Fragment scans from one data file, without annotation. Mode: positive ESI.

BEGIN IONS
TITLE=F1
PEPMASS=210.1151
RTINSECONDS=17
132.102 64
86.097 100
69.070 3
END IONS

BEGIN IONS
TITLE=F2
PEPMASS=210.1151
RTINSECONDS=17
132.102 71
86.097 100
END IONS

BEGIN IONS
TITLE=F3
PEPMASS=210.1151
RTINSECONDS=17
132.102 70
86.097 100
79.021 2
END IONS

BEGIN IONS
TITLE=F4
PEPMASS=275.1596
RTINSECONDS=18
275.160 100
END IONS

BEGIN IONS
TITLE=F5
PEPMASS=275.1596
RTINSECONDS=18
275.160 17
215.955 4
214.960 3
213.959 3
196.950 3
195.948 3
152.960 2
151.959 4
105.917 2
100.112 100
90.948 2
69.070 3
END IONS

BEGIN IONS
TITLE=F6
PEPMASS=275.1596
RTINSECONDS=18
275.159 13
215.955 10
214.960 16
213.959 10
197.944 5
196.951 18
195.948 16
152.961 10
151.959 18
136.936 5
135.928 4
133.948 4
118.925 4
105.917 9
100.112 100
92.026 5
90.948 12
79.022 8
72.938 5
61.011 6
55.935 4
END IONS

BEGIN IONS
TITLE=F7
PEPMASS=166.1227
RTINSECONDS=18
166.123 100
END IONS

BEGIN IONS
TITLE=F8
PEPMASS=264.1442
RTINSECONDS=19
264.144 100
203.139 30
END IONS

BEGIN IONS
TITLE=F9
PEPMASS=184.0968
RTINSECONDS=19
184.097 100
END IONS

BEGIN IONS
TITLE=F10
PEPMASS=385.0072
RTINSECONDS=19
385.007 37
383.130 6
383.013 3
379.968 7
353.056 4
323.099 6
283.158 2
282.155 18
276.113 3
275.110 25
270.155 5
224.055 13
185.100 10
185.048 12
184.097 100
167.126 5
166.123 48
END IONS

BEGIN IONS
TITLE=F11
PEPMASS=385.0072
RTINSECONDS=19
385.006 10
325.004 21
307.047 38
306.993 16
288.983 9
278.999 5
244.993 12
235.009 26
234.989 10
217.016 5
216.980 6
208.994 7
205.017 5
194.977 11
191.955 5
168.961 71
163.005 5
152.967 8
150.951 100
134.956 9
107.049 5
61.011 12
END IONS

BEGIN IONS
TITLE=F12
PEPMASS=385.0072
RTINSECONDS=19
325.003 32
307.046 51
306.990 20
288.982 15
244.993 20
234.989 18
168.962 82
150.951 100
134.956 19
92.029 15
61.011 31
END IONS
